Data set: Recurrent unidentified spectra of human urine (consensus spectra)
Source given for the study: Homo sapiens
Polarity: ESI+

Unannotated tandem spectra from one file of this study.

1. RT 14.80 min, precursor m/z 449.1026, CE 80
HIGH:
56.9650
MID:
83.9759 103.0545 191.0383 204.0333 207.0329
LOW:
95.0491 101.9866 119.9968 131.0491 173.0272 186.0228 188.0385 189.0222 190.0539 206.0489 216.0330 218.0489

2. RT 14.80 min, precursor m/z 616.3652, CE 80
HIGH:
114.0663

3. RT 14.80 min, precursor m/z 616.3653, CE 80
HIGH:
114.0664

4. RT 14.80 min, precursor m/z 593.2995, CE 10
HIGH:
593.2999
MID:
288.1349
LOW:
172.8975 172.9079 174.9647 214.9744 307.1317 379.9625 388.2213 411.0479 574.1384

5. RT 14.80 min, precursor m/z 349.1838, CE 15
HIGH:
349.1836

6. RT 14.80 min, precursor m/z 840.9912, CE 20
HIGH:
840.9904
LOW:
677.3995 677.9029

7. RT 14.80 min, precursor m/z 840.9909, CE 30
HIGH:
840.9901
MID:
175.1148 677.3999 677.9011
LOW:
70.0605 72.0760 86.0918 112.0822 185.1606 213.1558 244.0891 259.1363 469.2740 543.3222 668.8925 678.4022 832.4805 832.9795

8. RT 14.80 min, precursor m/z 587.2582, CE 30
HIGH:
541.2527
LOW:
168.9493 178.1705 195.2206 220.0538 221.9627 241.2186 277.0635 288.0263 347.1366 382.0623

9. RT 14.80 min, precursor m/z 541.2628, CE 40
HIGH:
541.2621
MID:
86.0965 233.0695 277.0960
LOW:
104.0527 131.0488 189.0431 207.0543 289.1160 293.0989 324.9118 355.4266 365.1493 387.1837 398.8387 414.4031 450.2595 476.2192

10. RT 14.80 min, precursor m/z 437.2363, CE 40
HIGH:
437.2366
LOW:
50.0797 117.0284 129.9755 153.9242 162.0232 178.2252 179.8902 205.0621 243.1023 245.2031 256.1160 269.0557 355.8661

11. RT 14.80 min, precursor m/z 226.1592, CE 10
HIGH:
226.1591
LOW:
143.9590 161.9696 180.1747 184.9858 185.0318 198.0198 202.0386 203.0424 208.1697

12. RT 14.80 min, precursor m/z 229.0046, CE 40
HIGH:
158.9880
MID:
115.9823
LOW:
56.9648 88.9526 91.0542 105.0699 116.9664 140.9777 168.9725
